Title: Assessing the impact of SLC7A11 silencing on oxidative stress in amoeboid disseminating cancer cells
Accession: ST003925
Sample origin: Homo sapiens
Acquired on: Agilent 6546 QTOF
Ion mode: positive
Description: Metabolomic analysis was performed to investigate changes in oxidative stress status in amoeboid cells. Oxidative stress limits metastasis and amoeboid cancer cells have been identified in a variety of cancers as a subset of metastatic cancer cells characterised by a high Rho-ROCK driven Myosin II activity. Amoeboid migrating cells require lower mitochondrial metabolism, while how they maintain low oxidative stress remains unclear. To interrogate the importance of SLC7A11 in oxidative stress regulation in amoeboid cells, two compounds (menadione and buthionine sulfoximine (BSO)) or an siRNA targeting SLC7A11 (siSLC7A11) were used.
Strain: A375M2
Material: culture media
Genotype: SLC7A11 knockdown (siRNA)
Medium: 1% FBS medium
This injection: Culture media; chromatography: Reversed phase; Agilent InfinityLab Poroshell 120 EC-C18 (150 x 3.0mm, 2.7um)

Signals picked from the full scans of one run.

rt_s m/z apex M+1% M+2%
411 197.127 1.1e4 - -
411 1413.279 9.9e3 53 -
411 310.085 9.7e3 - -
411 292.050 8.0e3 - -
411 256.175 7.4e3 - -
411 258.143 7.0e3 - -
411 158.091 7.0e3 - -
411 247.053 6.9e3 - -
411 140.015 6.4e3 - -
411 214.023 5.6e3 - -
412 817.105 2.9e4 23 20
412 795.125 2.6e4 22 15
412 640.144 2.1e4 - -
412 245.061 1.0e4 - -
412 382.106 8.1e3 - -
412 329.058 7.8e3 - -
413 663.125 2.2e4 - -
413 169.096 2.1e4 - -
413 839.087 1.9e4 - -
413 855.051 1.4e4 - -
413 803.195 1.1e4 - -
413 176.970 9.8e3 - -
413 679.090 9.6e3 - -
413 1009.035 9.4e3 - -
413 861.069 9.3e3 - -
413 871.020 7.6e3 - -
413 146.059 6.6e3 - -
413 993.069 6.4e3 - -
413 971.090 6.2e3 - -
413 877.033 6.2e3 - -
413 1015.047 6.1e3 - -
414 239.101 2.5e4 20 -
414 158.960 1.7e4 - -
414 183.112 1.4e4 - -
414 685.105 6.0e3 - -
415 267.143 3.7e4 15 -
415 748.204 2.6e4 27 -
415 770.185 1.4e4 - -
415 204.133 1.0e4 - -
415 137.045 9.4e3 - -
415 294.152 9.2e3 - -
415 290.002 6.4e3 - -
416 465.965 2.5e4 - -
416 118.016 2.3e4 - -
416 112.050 1.6e4 - -
416 139.049 1.1e4 - -
416 525.086 1.0e4 - -
416 541.052 7.1e3 - -
416 290.121 6.1e3 - -
416 641.927 5.6e3 - -
416 344.056 5.5e3 - -
417 103.053 3.1e4 - -
417 137.059 3.1e4 - -
417 395.989 2.4e4 - -
417 164.081 2.2e4 - -
417 111.054 1.8e4 - -
417 241.153 1.7e4 17 -
417 296.019 1.6e4 - -
417 108.055 1.6e4 - -
417 134.070 1.5e4 - -
417 117.056 1.5e4 - -
417 260.195 1.5e4 - -
417 122.070 1.2e4 - -
417 471.075 1.1e4 - -
417 401.098 1.1e4 - -
417 108.080 8.9e3 - -
417 471.981 8.6e3 - -
417 263.112 8.3e3 - -
417 335.142 8.2e3 - -
417 532.193 8.1e3 - -
417 220.027 7.6e3 - -
417 112.086 6.7e3 - -
417 466.235 6.4e3 47 -
417 155.068 6.2e3 - -
417 135.067 6.0e3 - -
417 218.090 5.9e3 - -
417 251.054 5.7e3 - -
418 237.131 3.6e4 14 -
418 482.214 1.6e4 34 -
418 284.122 9.3e3 - -
418 417.971 9.1e3 - -
418 238.117 9.0e3 - -
418 207.123 8.5e3 - -
418 318.001 7.0e3 - -
419 230.048 3.7e4 - -
419 105.058 1.1e4 - -
419 226.043 1.1e4 - -
420 102.036 3.4e4 - -
420 323.129 1.5e4 - -
420 133.104 1.1e4 - -
420 328.098 1.1e4 - -
420 288.073 6.1e3 - -
421 170.091 2.8e4 - -
421 285.164 2.7e4 28 20
421 152.081 2.1e4 - -
421 124.086 1.1e4 - -
421 174.122 1.1e4 - -
421 449.161 9.3e3 31 -
421 463.116 8.5e3 - -
421 136.061 8.5e3 - -
